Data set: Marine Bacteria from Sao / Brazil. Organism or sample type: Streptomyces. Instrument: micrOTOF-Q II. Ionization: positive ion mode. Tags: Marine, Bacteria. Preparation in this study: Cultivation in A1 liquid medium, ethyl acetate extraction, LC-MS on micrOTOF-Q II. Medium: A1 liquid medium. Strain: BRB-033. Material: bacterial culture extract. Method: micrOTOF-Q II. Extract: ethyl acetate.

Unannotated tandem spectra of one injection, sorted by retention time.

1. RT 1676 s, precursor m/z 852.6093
Large (25-100%) at m/z 292.331 330.192 338.083 389.253 407.239 423.305 452.896 503.381 545.364 580.366 701.468 702.479 751.541 756.943 835.597 836.589 837.574 838.556 852.598.
Small (0-25%) at m/z 253.125 291.253 375.327.

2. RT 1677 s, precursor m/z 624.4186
Large (25-100%) at m/z 624.417.
Small (0-25%) at m/z 271.151 331.172 345.102 360.213 365.203 375.199 393.351 411.362 412.359 429.371 487.247 528.387 529.398 537.303 538.291 539.303 604.429 620.025 621.461 622.453 622.620.

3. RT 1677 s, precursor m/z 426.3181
Large (25-100%) at m/z 121.062 271.154 285.166 424.310.
Small (0-25%) at m/z 91.049 93.070 101.055 103.052 107.044 135.086 283.152 286.171 291.228 299.178 335.259 361.181 365.192 368.350 373.286 387.181 410.367 423.302.

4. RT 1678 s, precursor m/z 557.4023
Large (25-100%) at m/z 105.074 291.240 331.264 348.230 367.295 384.275 403.216 423.295 424.302 519.302 539.414 543.384 555.310.
Small (0-25%) at m/z 95.080 272.157 316.178 345.103 355.214 368.267 502.190 523.540 542.417.

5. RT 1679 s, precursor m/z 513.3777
Large (25-100%) at m/z 91.046 105.073 121.060 147.085 269.179 277.213 287.241 291.225 305.244 311.180 327.216 335.257 355.210 359.209 373.212 481.362 495.378 497.353 499.377 510.531 511.532.
Small (0-25%) at m/z 292.077.

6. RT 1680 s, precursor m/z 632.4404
Large (25-100%) at m/z 632.436.
Small (0-25%) at m/z 87.037 272.091 280.152 291.228 292.233 319.279 335.254 377.246 399.244 489.266 494.104 497.468 519.310 520.290 578.247 613.434 615.403 616.387 617.431 629.490 630.458.

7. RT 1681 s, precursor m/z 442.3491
Large (25-100%) at m/z 261.220 285.169 291.233 305.245 425.321.
Small (0-25%) at m/z 91.048 105.067 107.080 117.068 119.048 121.064 262.223 267.156 271.154 286.168 292.243 306.258 349.267 409.172 426.329 440.272 440.424.

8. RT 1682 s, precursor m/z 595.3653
Large (25-100%) at m/z 595.359.
Small (0-25%) at m/z 253.150 297.062 313.125 335.258 343.162 344.293 347.131 356.124 357.054 365.190 378.332 415.349 421.320 431.256 490.213 546.665 559.359 584.252 592.339 592.473 593.372.

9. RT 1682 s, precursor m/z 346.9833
Large (25-100%) at m/z 136.018 345.232 346.982.
Small (0-25%) at m/z 93.064 104.055 105.068 111.039 117.063 128.050 172.124 179.991 251.161 259.063 266.958 269.220 271.108 301.213 329.110 329.288 331.279 332.140 345.127.

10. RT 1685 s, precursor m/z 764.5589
Large (25-100%) at m/z 613.425 631.428 747.528 748.506.
Small (0-25%) at m/z 97.062 105.063 117.090 120.084 121.068 291.224 292.242 317.245 335.252 349.254 365.209 423.293 487.278 555.381 614.444 615.429 671.468 739.075.

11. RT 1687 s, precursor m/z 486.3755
Large (25-100%) at m/z 291.231 305.247 315.177 329.192 469.349.
Small (0-25%) at m/z 91.048 105.072 107.074 118.075 119.079 121.065 133.083 261.219 285.165 306.249 311.187 316.179 335.255 343.206 345.272 441.319 470.354.

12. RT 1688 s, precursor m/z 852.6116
Large (25-100%) at m/z 291.234 292.244 702.485 836.583 852.602.
Small (0-25%) at m/z 119.050 120.038 121.064 135.110 374.291 423.315 427.967 437.258 465.326 466.300 492.323 508.488 644.452 701.474 703.502 837.565 838.576.

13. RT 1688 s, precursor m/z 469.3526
Large (25-100%) at m/z 91.050 121.062 283.240 291.229 311.189 315.182.
Small (0-25%) at m/z 95.081 101.058 105.071 107.047 238.170 297.143 305.245 327.177 329.184 331.230 333.252 335.255 453.330 467.119 467.331 467.432.

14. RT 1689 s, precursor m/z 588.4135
Large (25-100%) at m/z 588.412.
Small (0-25%) at m/z 104.057 121.076 289.231 291.227 303.224 311.183 335.248 359.209 365.211 381.190 445.243 446.240 447.245 450.164 453.317 485.331 572.397 573.423 574.385 586.280 586.474.

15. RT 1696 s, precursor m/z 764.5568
Large (25-100%) at m/z 764.549.
Small (0-25%) at m/z 121.062 261.221 273.222 291.227 292.240 305.238 331.262 333.245 335.260 343.217 487.280 555.392 573.397 613.429 614.427 631.428 671.470 672.475 747.527 748.529 749.535.

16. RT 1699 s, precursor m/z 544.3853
Large (25-100%) at m/z 291.232 544.381.
Small (0-25%) at m/z 105.067 107.076 109.105 121.069 131.096 292.059 293.171 301.148 315.178 335.265 365.205 401.215 403.246 411.272 441.328 525.378 527.355 529.363 542.151 542.296.

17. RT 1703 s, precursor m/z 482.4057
Large (25-100%) at m/z 283.174 291.234 335.257 465.377 480.443.
Small (0-25%) at m/z 101.058 105.080 107.087 119.088 133.078 284.175 285.169 287.228 315.286 325.210 338.275 357.144 365.223 428.209 453.254 466.383 469.354.

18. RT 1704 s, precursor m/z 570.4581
Large (25-100%) at m/z 291.228 335.256 355.209 371.228 481.346 557.403.
Small (0-25%) at m/z 105.064 107.050 121.062 133.082 269.171 273.217 287.241 305.244 311.181 315.177 331.258 337.209 372.226 373.232 553.432 570.455.

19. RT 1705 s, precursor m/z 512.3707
Large (25-100%) at m/z 512.370.
Small (0-25%) at m/z 105.063 291.231 292.228 319.257 331.256 334.974 335.254 343.197 357.145 363.197 374.305 376.318 377.313 433.268 469.351 495.387 496.228 509.293 509.476 510.311 510.552.

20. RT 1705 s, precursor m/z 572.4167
Large (25-100%) at m/z 291.230 335.256 355.209 481.350 557.403.
Small (0-25%) at m/z 105.067 107.052 121.063 133.084 269.174 292.231 297.177 305.246 317.245 331.259 336.261 337.200 356.212 423.305 482.356 558.404 572.411.

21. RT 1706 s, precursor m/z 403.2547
Large (25-100%) at m/z 105.069 272.085 277.216 295.228 401.246.
Small (0-25%) at m/z 107.078 111.058 113.098 119.079 123.086 127.117 135.123 150.144 267.269 278.193 290.202 303.234 345.190 347.294 363.246 365.294 387.284.

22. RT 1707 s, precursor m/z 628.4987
Large (25-100%) at m/z 291.226 355.205 357.155 481.344 536.218 615.439 628.505.
Small (0-25%) at m/z 119.049 269.176 269.271 329.245 335.266 337.207 381.306 415.267 537.228 557.384 597.306 611.469 625.401 626.340 626.442.

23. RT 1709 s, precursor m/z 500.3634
Large (25-100%) at m/z 121.060 291.242 335.258 365.214 500.362.
Small (0-25%) at m/z 87.032 109.122 117.071 122.074 270.240 271.151 275.108 347.265 351.114 357.178 359.208 366.214 397.290 400.177 469.351 485.330 498.319.

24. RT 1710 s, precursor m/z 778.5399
Large (25-100%) at m/z 100.036 163.069 273.126 299.790 300.232 320.251 365.209 373.119 380.275 381.288 399.336 401.246 413.279 417.387 423.291 427.240 429.244 444.827 549.943 565.392 581.232 583.446.

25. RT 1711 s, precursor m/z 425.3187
Large (25-100%) at m/z 423.306.
Small (0-25%) at m/z 109.099 127.104 149.023 238.939 276.123 291.231 301.142 315.121 365.200 389.255 407.325 408.329 409.354.

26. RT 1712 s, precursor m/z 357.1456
Large (25-100%) at m/z 355.282 357.147.
Small (0-25%) at m/z 95.083 109.097 111.006 111.065 119.030 123.120 141.105 145.041 158.145 235.831 296.175 297.267 299.204 303.134 308.172 311.252 315.178 321.278 322.272 341.131.

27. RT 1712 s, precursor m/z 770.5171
Large (25-100%) at m/z 770.511.
Small (0-25%) at m/z 270.029 329.191 376.300 392.192 403.270 406.329 407.304 417.240 424.321 429.252 457.266 501.181 579.529 632.407 683.389 751.496 752.396 767.576 768.544 768.783 768.899.

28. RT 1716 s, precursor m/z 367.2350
Large (25-100%) at m/z 367.236.
Small (0-25%) at m/z 109.097 156.135 158.957 238.798 259.133 270.049 271.310 293.138 307.221 315.308 323.230 324.311 325.207 329.182 332.299 332.804 333.077 347.278 349.200 351.137 365.222.

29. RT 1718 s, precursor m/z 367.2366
Large (25-100%) at m/z 367.238.
Small (0-25%) at m/z 103.029 107.966 116.057 121.135 123.112 124.073 129.072 156.130 264.112 277.152 284.215 305.132 305.260 318.219 323.242 324.269 327.229 327.333 349.215 364.667 365.203.

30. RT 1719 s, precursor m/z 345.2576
Large (25-100%) at m/z 108.084 109.095 117.052 131.114 156.192 259.197 271.207 289.238 292.337 323.100 326.220 327.215 330.235 343.129 343.270.
Small (0-25%) at m/z 105.070 164.018 172.117 285.280 301.129 325.057 328.251.

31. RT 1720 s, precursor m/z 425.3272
Large (25-100%) at m/z 291.232 423.306.
Small (0-25%) at m/z 91.053 95.076 103.062 104.054 105.061 107.061 131.081 149.021 267.182 292.236 293.233 299.179 299.300 320.220 327.107 365.187 367.316 369.133 383.181 407.331.

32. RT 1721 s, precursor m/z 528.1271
Large (25-100%) at m/z 291.230 303.097 311.184 513.376.
Small (0-25%) at m/z 91.049 105.069 107.050 121.063 133.080 135.080 287.236 292.236 293.172 304.101 305.093 312.189 331.261 335.257 343.129 387.237 437.322 514.378.

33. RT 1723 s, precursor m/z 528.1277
Large (25-100%) at m/z 291.231 303.098 311.184 513.377.
Small (0-25%) at m/z 91.050 105.069 107.051 121.064 133.083 135.080 287.234 292.235 293.174 304.101 305.094 312.191 331.260 335.259 343.128 387.238 437.322 514.381.

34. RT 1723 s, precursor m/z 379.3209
Large (25-100%) at m/z 109.096 111.048 111.111 121.098 122.060 257.270 283.206 288.167 303.225 319.220 322.223 322.305 325.239 337.256 343.278 346.315 360.301 361.309 363.308 377.249.
Small (0-25%) at m/z 336.249 347.253.

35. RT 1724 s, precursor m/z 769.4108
Large (25-100%) at m/z 633.428 634.434.
Small (0-25%) at m/z 311.330 321.257 369.209 403.258 423.301 436.282 631.396 635.446 746.547 749.525 765.553 766.545 767.531.

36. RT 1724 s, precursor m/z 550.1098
Large (25-100%) at m/z 492.064.
Small (0-25%) at m/z 108.082 271.142 287.738 303.093 325.070 326.080 357.131 365.196 398.162 411.221 427.261 492.250 493.068 495.073 499.492 518.488 533.478 535.386 547.352 548.362 548.536.

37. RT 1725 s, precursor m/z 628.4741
Large (25-100%) at m/z 305.248 335.262 355.211 395.363 413.377 414.376 481.350 539.394 615.447.
Small (0-25%) at m/z 119.078 269.181 289.247 291.232 313.207 331.262 337.206 357.143 396.365 399.238 431.384 499.362 557.416.

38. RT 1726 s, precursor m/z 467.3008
Large (25-100%) at m/z 467.297.
Small (0-25%) at m/z 93.066 95.085 101.057 105.065 107.050 134.083 259.146 267.103 283.175 305.174 347.147 357.144 365.213 374.306 393.248 398.152 407.253 411.152 433.353 451.366 465.301.

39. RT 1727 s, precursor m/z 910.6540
Large (25-100%) at m/z 149.098 254.188 292.245 324.059 344.240 389.253 409.199 435.265 439.329 447.288 467.294 468.280 513.382 514.365 529.223 550.087 578.386 625.289 637.463 702.348 772.564 895.606.

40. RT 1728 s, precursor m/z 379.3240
Large (25-100%) at m/z 91.047 95.071 105.075 107.071 110.113 111.039 121.056 130.147 133.099 257.265 261.253 283.183 329.272 333.225 334.231 335.247 343.348 359.192 361.293 363.311 364.305 377.132.

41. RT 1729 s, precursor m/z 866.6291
Large (25-100%) at m/z 121.063 247.155 291.227 311.194 315.090 354.228 358.148 367.333 373.105 403.265 407.302 423.296 450.365 453.341 467.280 468.306 493.103 633.396 706.552 715.425 717.486 825.550.

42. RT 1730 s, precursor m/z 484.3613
Large (25-100%) at m/z 105.068 107.052 121.064 291.230 335.258 343.212 469.354.
Small (0-25%) at m/z 91.050 93.067 103.057 119.076 133.083 135.079 267.157 277.211 287.240 289.217 292.233 325.198 329.196 336.259 470.348.

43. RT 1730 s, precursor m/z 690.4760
Large (25-100%) at m/z 357.142 690.473.
Small (0-25%) at m/z 112.072 323.164 335.171 336.157 340.177 343.239 344.228 349.256 358.143 359.156 365.204 376.197 377.198 384.334 398.166 482.363 533.286 549.222 671.476 688.491.

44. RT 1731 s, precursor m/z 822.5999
Large (25-100%) at m/z 306.247 357.141 382.329 423.307 424.324 672.463.
Small (0-25%) at m/z 94.075 261.215 291.219 302.284 340.233 353.244 385.205 461.315 470.283 491.343 505.216 614.464 628.809 681.418 806.553 808.400.

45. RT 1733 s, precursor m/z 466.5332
Large (25-100%) at m/z 466.533.
Small (0-25%) at m/z 105.063 270.310 289.127 299.125 303.151 304.164 351.118 357.138 409.158 410.163 411.156 431.307 433.324 464.415.

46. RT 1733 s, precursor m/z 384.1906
Large (25-100%) at m/z 95.081 109.115 121.097 123.104 291.262 292.267 295.243 324.306 331.302 347.292 349.310 350.313 365.333 369.212 382.238.
Small (0-25%) at m/z 93.056 107.103 307.261 313.072 326.296 341.249 382.368.

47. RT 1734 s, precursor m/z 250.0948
Large (25-100%) at m/z 113.014 130.036.
Small (0-25%) at m/z 93.041 105.057 112.026 113.143 120.016 179.151 248.187.

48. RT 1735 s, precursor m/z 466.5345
Large (25-100%) at m/z 466.532.
Small (0-25%) at m/z 270.313 271.318 283.169 288.133 289.134 303.145 351.122 409.157 410.160 411.165 412.163 464.301.

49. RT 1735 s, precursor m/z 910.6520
Large (25-100%) at m/z 103.030 105.030 111.035 121.066 150.102 309.186 313.291 327.299 357.139 423.296 424.283 425.228 434.263 455.287 467.277 481.315 493.141 551.109 583.371 724.426 750.496 786.735.

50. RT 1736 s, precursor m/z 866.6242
Large (25-100%) at m/z 101.064 103.053 121.066 289.241 291.227 299.725 353.238 357.143 369.224 373.116 423.344 424.313 438.262 464.228 467.312 483.206 528.454 657.465 658.448 670.422 850.452 851.581.

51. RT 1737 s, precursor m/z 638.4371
Large (25-100%) at m/z 638.430.
Small (0-25%) at m/z 125.060 155.068 285.162 301.164 302.164 329.190 333.237 335.249 356.220 357.216 365.208 373.223 389.216 511.290 551.313 565.330 618.461 619.453 635.485 636.503 636.936.

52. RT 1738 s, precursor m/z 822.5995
Large (25-100%) at m/z 423.310 467.296 822.597.
Small (0-25%) at m/z 106.072 107.085 131.058 270.033 293.155 323.201 357.147 424.327 465.116 468.351 509.093 614.429 615.435 627.449 671.465 732.567 805.568 806.562 807.578.

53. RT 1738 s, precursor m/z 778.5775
Large (25-100%) at m/z 291.234 335.253 509.142 569.401 570.410 627.430 761.532.
Small (0-25%) at m/z 105.055 117.087 299.175 305.253 327.196 357.242 379.275 423.301 443.248 571.388 628.461 638.482 645.320 703.496 762.529.

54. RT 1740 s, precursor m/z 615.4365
Large (25-100%) at m/z 355.069 356.071 357.068 358.067 359.064 613.184.
Small (0-25%) at m/z 285.015 286.014 287.011 299.063 300.062 301.061 302.059 360.062 374.096 375.084 417.036 418.034 420.993 492.047 580.125 612.178.

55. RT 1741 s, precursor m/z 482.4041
Large (25-100%) at m/z 283.175 291.223 409.155 465.374 480.443.
Small (0-25%) at m/z 91.053 101.058 105.070 119.084 121.062 271.264 285.172 315.289 335.256 343.211 349.280 357.159 410.160 421.352 466.390 469.346 480.275.

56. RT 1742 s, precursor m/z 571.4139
Large (25-100%) at m/z 121.060 355.206 481.342 557.404.
Small (0-25%) at m/z 91.054 105.065 107.052 117.065 283.258 287.235 291.235 292.231 311.177 331.253 335.259 356.205 357.170 371.234 372.234 423.312 554.398 571.415.

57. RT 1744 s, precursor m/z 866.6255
Large (25-100%) at m/z 107.096 109.099 172.195 253.193 287.274 291.222 292.244 304.238 307.119 357.146 423.298 445.336 460.290 466.364 467.293 657.450 658.453 659.464 774.537 850.585 851.587.
Small (0-25%) at m/z 315.177.

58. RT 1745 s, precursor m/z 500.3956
Large (25-100%) at m/z 261.222 291.229 305.242 306.245 343.208 349.273 483.362 484.361 498.509.
Small (0-25%) at m/z 91.049 105.066 107.048 117.071 118.079 119.070 289.211 311.178 319.263 325.201 350.278 357.140 365.204.

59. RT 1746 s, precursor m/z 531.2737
Large (25-100%) at m/z 291.230 292.237 311.183.
Small (0-25%) at m/z 91.051 105.070 107.052 119.078 121.068 135.074 271.158 312.183 329.192 331.265 333.262 335.264 357.147 387.229 437.323 455.326 513.380 514.370 529.425.

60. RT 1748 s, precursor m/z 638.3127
Large (25-100%) at m/z 337.018 551.316 581.237 582.246.
Small (0-25%) at m/z 147.118 338.026 345.181 373.211 388.236 389.227 393.087 481.361 483.341 484.348 525.167 526.185 537.300 552.324 583.253 635.467 636.563 636.691.
